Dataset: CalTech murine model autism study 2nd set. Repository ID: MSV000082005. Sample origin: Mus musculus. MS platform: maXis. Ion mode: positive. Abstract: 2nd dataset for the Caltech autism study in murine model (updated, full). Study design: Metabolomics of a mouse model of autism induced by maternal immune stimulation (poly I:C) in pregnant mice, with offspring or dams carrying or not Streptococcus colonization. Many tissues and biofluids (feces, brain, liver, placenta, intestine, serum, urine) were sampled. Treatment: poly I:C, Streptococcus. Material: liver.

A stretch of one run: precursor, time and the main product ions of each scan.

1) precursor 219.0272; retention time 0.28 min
"peak_mz","Height"
"219.0254","80"
"214.0054","5"
"149.9941","11"
"134.0163","5"
"105.8964","4"
"104.1062","100"

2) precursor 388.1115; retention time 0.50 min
"peak_mz","Height"
"388.1170","8"
"386.0990","5"
"380.1033","9"
"379.1057","100"
"371.1011","11"
"370.0989","52"
"370.0601","5"
"346.0924","15"
"313.0804","6"
"307.0833","6"
"306.0936","5"
"257.0767","8"
"256.0813","8"
"243.0423","7"
"235.0221","6"
"231.0452","5"
"208.0609","5"
"182.0846","5"
"177.0342","9"
"132.0999","5"
"130.0511","33"
"84.0440","19"

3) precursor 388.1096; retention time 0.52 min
"peak_mz","Height"
"388.1108","7"
"386.1107","8"
"380.1000","6"
"379.1067","100"
"379.0581","6"
"370.1005","49"
"346.0895","21"
"346.0555","11"
"307.0870","6"
"306.0803","6"
"257.0783","6"
"245.0600","6"
"243.0419","7"
"238.0645","8"
"235.0210","16"
"231.0451","10"
"192.0704","6"
"170.0308","8"
"142.0466","8"
"130.0495","16"
"84.0433","13"
"76.0376","6"

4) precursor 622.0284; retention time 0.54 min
"peak_mz","Height"
"622.0295","100"
"620.2668","2"
"619.2595","3"
"601.2516","6"
"558.0154","3"
"540.0071","6"
"476.0060","2"
"439.2082","4"
"439.1769","3"
"413.9729","3"
"393.9696","3"
"331.9559","4"
"294.1532","3"
"289.9442","3"
"277.1476","11"
"276.1435","9"
"258.1318","5"
"247.9308","2"
"245.9401","5"
"230.1401","3"
"186.9707","2"
"127.0396","3"

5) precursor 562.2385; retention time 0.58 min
"peak_mz","Height"
"560.1740","4"
"417.0689","3"
"416.0311","4"
"301.0358","4"
"295.1584","6"
"294.1550","100"
"292.0831","3"
"291.0700","10"
"277.1495","5"
"276.1468","81"
"276.1096","3"
"258.1317","12"
"248.1552","6"
"240.1175","3"
"230.1411","15"
"216.1242","3"
"212.1285","4"
"192.0886","3"
"161.0460","3"
"137.0457","11"
"132.1008","3"
"102.0041","3"

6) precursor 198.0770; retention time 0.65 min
"peak_mz","Height"
"198.0786","100"
"191.9895","6"
"174.9909","8"
"163.0839","7"
"126.0542","7"

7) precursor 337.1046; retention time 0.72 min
"peak_mz","Height"
"337.1035","100"
"335.0401","5"
"333.1823","6"
"320.1170","4"
"311.0217","4"
"307.3015","4"
"291.9956","9"
"291.0157","13"
"290.0506","10"
"290.0000","7"
"288.9752","7"
"274.0857","8"
"264.8834","5"
"242.9810","5"
"232.0719","7"
"225.0202","6"
"214.0088","6"
"177.0297","9"
"142.0500","15"
"111.9754","6"

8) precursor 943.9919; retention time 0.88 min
"peak_mz","Height"
"943.9873","100"
"819.5521","13"
"763.0028","12"
"721.1536","16"
"712.0605","15"
"598.0020","12"
"594.9824","12"
"582.0815","13"
"566.0244","17"
"506.4711","12"
"486.0202","17"
"423.0902","11"
"414.1700","11"
"346.1149","11"
"344.0705","16"
"337.7758","14"
"319.9788","19"
"269.9633","13"
"229.0712","12"
"194.0164","15"
"185.0534","12"
"156.9994","18"

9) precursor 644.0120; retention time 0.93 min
"peak_mz","Height"
"644.0095","100"
"629.8970","12"
"598.0344","8"
"582.9664","9"
"552.0094","10"
"547.0081","12"
"527.5168","8"
"527.0080","14"
"508.1168","9"
"465.8774","7"
"461.9426","7"
"458.9997","8"
"445.0016","7"
"390.1462","10"
"384.8578","8"
"312.9201","7"
"286.0706","8"
"259.0811","8"
"244.0002","8"
"237.0289","9"
"220.0761","8"
"210.0827","12"

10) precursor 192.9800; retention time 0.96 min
"peak_mz","Height"
"192.9814","100"
"187.0780","8"
"181.2094","10"
"177.0066","9"
"170.9712","17"
"170.0638","11"
"167.0209","17"
"164.9805","19"
"154.9530","11"
"151.9425","9"
"148.9866","16"
"147.0874","9"
"146.9926","13"
"146.9384","11"
"140.0216","14"
"134.0662","16"
"131.0030","11"
"128.1090","19"
"120.9877","18"
"119.0592","7"
"84.9592","9"

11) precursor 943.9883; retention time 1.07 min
"peak_mz","Height"
"943.9925","100"
"904.1088","10"
"864.6194","10"
"853.0948","10"
"804.0192","10"
"747.0699","16"
"681.0366","13"
"654.2158","12"
"640.8177","11"
"599.8807","12"
"586.4706","10"
"543.0849","10"
"489.8967","12"
"471.0573","9"
"413.1156","11"
"405.3498","11"
"366.9380","11"
"358.0489","9"
"328.1444","10"
"284.1184","11"
"278.0012","9"
"204.0852","16"

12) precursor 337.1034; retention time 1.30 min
"peak_mz","Height"
"337.1053","100"
"335.1723","11"
"322.1159","6"
"308.0079","7"
"291.9963","6"
"290.0095","7"
"287.1185","9"
"264.0354","11"
"255.0400","7"
"250.0045","7"
"245.9910","7"
"243.9883","8"
"233.0641","7"
"224.1047","7"
"216.9822","8"
"206.0291","8"
"192.0600","9"
"190.0193","8"
"179.0849","6"
"176.8804","5"
"149.0013","8"
"115.0397","15"

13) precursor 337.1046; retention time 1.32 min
"peak_mz","Height"
"337.1072","100"
"308.0121","11"
"294.0658","7"
"292.1247","9"
"290.0639","16"
"289.9947","7"
"280.0161","11"
"277.9951","8"
"275.0291","10"
"267.0370","7"
"253.0364","8"
"214.9825","7"
"196.0231","13"
"191.1051","10"
"180.0723","10"
"168.0644","8"
"142.0865","10"
"136.0774","7"
"131.0444","8"
"130.0865","8"
"127.0430","12"
"113.0596","12"

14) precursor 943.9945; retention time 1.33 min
"peak_mz","Height"
"943.9851","100"
"830.4056","8"
"807.2949","7"
"799.2287","6"
"782.9993","8"
"776.9780","9"
"775.0079","7"
"717.0926","7"
"637.8221","7"
"635.1486","6"
"618.1725","7"
"608.0019","7"
"537.4950","7"
"491.2866","8"
"436.5225","7"
"340.9749","6"
"324.0554","6"
"276.1483","7"
"275.0578","10"
"237.0615","8"
"183.0609","8"
"144.1021","6"

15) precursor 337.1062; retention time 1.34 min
"peak_mz","Height"
"337.1046","100"
"335.2033","11"
"328.0855","12"
"307.9633","11"
"289.0203","9"
"271.1025","10"
"244.9531","18"
"244.8983","11"
"243.9944","15"
"242.0219","21"
"237.1322","9"
"233.0059","12"
"230.9859","13"
"226.9743","9"
"223.0471","8"
"211.0943","14"
"211.0312","13"
"190.1075","8"
"179.0018","14"
"175.0416","9"
"151.0077","12"
"112.0458","11"

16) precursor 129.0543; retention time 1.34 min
"peak_mz","Height"
"110.0087","100"
"105.8880","22"
"103.9933","59"
"100.9916","33"
"100.0481","39"

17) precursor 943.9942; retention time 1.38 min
"peak_mz","Height"
"943.9822","100"
"909.2032","7"
"894.9575","6"
"859.8772","6"
"846.5806","6"
"818.8640","6"
"795.9365","7"
"788.0772","5"
"770.0715","11"
"715.4104","7"
"706.2009","7"
"698.0049","5"
"674.8663","6"
"670.5939","11"
"629.0579","8"
"617.5993","9"
"570.5111","8"
"527.0193","9"
"438.1146","9"
"399.0753","7"
"278.0214","7"
"134.9987","6"

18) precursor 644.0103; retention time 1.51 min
"peak_mz","Height"
"644.0136","100"
"613.5058","9"
"596.1741","12"
"572.7028","9"
"549.8137","10"
"548.0813","11"
"525.3907","17"
"518.0408","10"
"511.5220","10"
"509.5276","10"
"483.0363","9"
"468.8893","9"
"434.9251","9"
"412.0380","9"
"339.1138","9"
"309.0165","8"
"291.9265","8"
"279.9987","10"
"269.0768","19"
"239.0084","15"
"151.0473","9"
"101.0224","11"

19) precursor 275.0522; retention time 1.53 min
"peak_mz","Height"
"259.0069","14"
"258.1320","11"
"247.0503","12"
"230.1332","8"
"221.9848","11"
"216.9840","11"
"203.0432","16"
"201.0165","13"
"200.9602","11"
"200.9269","9"
"190.9977","9"
"183.9330","16"
"182.9952","25"
"182.9526","25"
"165.9870","14"
"162.1767","9"
"149.0203","100"
"138.9927","11"

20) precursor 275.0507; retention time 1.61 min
"peak_mz","Height"
"261.0321","9"
"255.2296","8"
"243.9941","6"
"228.9745","15"
"221.0484","16"
"220.9858","7"
"219.0161","19"
"212.8350","10"
"210.0102","6"
"206.9932","7"
"203.0229","13"
"201.0053","14"
"200.9624","8"
"198.9651","7"
"195.0129","8"
"182.9516","11"
"167.0152","8"
"149.0228","100"
"146.9798","8"
"145.0624","6"
"143.0565","7"
"112.0911","6"

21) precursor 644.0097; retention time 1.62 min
"peak_mz","Height"
"644.0064","100"
"625.0667","6"
"585.9650","9"
"573.9735","6"
"568.4854","12"
"567.9653","6"
"542.5392","6"
"518.5657","9"
"494.8737","5"
"483.1377","6"
"471.9981","7"
"453.0572","5"
"427.1254","5"
"417.1411","6"
"376.8365","6"
"365.0491","9"
"349.0327","6"
"314.0133","6"
"309.0291","7"
"296.0885","9"
"251.0029","7"
"228.1407","7"

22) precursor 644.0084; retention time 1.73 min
"peak_mz","Height"
"644.0139","100"
"596.5708","11"
"567.6014","11"
"533.9616","10"
"530.8433","11"
"522.9755","11"
"521.7951","9"
"512.4659","14"
"507.8901","14"
"487.4232","10"
"435.0723","14"
"427.4337","14"
"418.8688","13"
"378.4437","12"
"365.1107","10"
"311.0241","9"
"277.0345","10"
"258.1163","10"
"238.9822","12"
"234.0537","10"
"159.1062","14"
"115.0394","15"

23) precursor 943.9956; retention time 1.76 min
"peak_mz","Height"
"943.9941","100"
"898.6821","7"
"867.9956","5"
"834.4999","9"
"833.3753","7"
"808.4791","8"
"757.8414","5"
"712.9978","6"
"675.1267","8"
"671.5117","9"
"633.1051","7"
"628.4753","9"
"624.9172","8"
"568.0441","11"
"513.1658","5"
"500.9569","6"
"326.0012","7"
"300.1275","5"
"265.0756","6"
"258.1248","9"
"234.0476","5"
"136.0596","6"

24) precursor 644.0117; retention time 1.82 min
"peak_mz","Height"
"644.0176","100"
"636.2372","8"
"635.7332","9"
"630.0760","9"
"615.1189","8"
"592.2459","7"
"556.4075","9"
"552.5807","13"
"545.6384","10"
"514.1199","7"
"512.6115","10"
"489.9854","7"
"481.9712","7"
"475.0893","10"
"457.5021","10"
"437.4761","9"
"413.2722","8"
"405.0790","7"
"386.0045","8"
"336.8571","8"
"332.0602","13"
"302.9350","12"

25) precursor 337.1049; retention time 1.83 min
"peak_mz","Height"
"337.1069","100"
"328.9738","7"
"327.0395","9"
"326.9580","6"
"309.0204","17"
"263.0067","10"
"262.0247","6"
"245.9554","13"
"239.0465","6"
"232.0656","6"
"220.0581","7"
"218.9859","8"
"207.0112","10"
"201.0062","26"
"188.9967","7"
"188.0710","6"
"166.0428","7"
"164.9512","8"
"140.0700","8"
"127.0405","5"
"126.0918","5"
"121.0837","7"

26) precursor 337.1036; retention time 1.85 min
"peak_mz","Height"
"337.1038","100"
"335.1266","13"
"313.2133","9"
"309.0237","30"
"291.0143","14"
"278.0727","10"
"256.0394","8"
"235.0302","10"
"233.0315","11"
"219.0172","8"
"217.0862","11"
"202.0122","8"
"201.0073","33"
"190.1007","9"
"182.9926","25"
"178.9970","10"
"167.0378","11"
"165.9885","9"
"164.9845","9"
"136.0596","8"
"127.0232","10"
"85.0261","10"

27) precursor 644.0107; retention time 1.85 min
"peak_mz","Height"
"644.0134","100"
"642.2690","10"
"627.0924","10"
"616.5904","9"
"561.9234","8"
"551.2864","7"
"521.4507","11"
"516.0427","8"
"479.8408","11"
"455.1067","10"
"439.9751","10"
"416.0786","7"
"363.0028","9"
"359.4039","13"
"359.0775","8"
"328.0961","9"
"274.0928","16"
"237.1250","11"
"213.0075","11"
"195.0840","7"
"130.9975","9"
"112.0510","11"

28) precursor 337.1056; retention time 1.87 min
"peak_mz","Height"
"337.1065","100"
"332.0346","10"
"327.0418","13"
"321.1542","8"
"310.0359","8"
"309.0290","17"
"309.0094","12"
"308.0455","12"
"291.0751","21"
"290.9867","12"
"274.9236","9"
"253.1324","9"
"238.1354","10"
"220.0185","6"
"219.0145","8"
"211.1432","6"
"201.0332","13"
"201.0091","23"
"182.9951","41"
"164.9871","11"
"127.0371","9"
"103.0389","8"

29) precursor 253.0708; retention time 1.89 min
"peak_mz","Height"
"249.0100","6"
"247.0164","4"
"242.0368","3"
"220.0284","5"
"219.0192","6"
"218.9980","4"
"212.0020","5"
"201.0089","32"
"183.9953","5"
"182.9960","23"
"164.9845","10"
"162.0969","7"
"138.0662","7"
"137.0393","3"
"134.0855","5"
"129.1602","3"
"127.0392","100"
"116.9799","5"
"108.0427","4"
"102.0555","5"
"99.1173","4"
"98.0986","5"

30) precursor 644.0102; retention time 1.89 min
"peak_mz","Height"
"644.0157","100"
"641.1768","8"
"618.1766","9"
"610.9032","8"
"535.0488","9"
"527.9765","13"
"492.9705","11"
"461.4581","7"
"459.4007","9"
"421.9585","8"
"402.9075","8"
"354.0731","7"
"347.8220","8"
"327.0473","10"
"314.0522","8"
"293.0544","11"
"273.0131","9"
"264.9995","7"
"263.0443","7"
"190.0401","8"
"186.9586","8"
"159.0289","7"
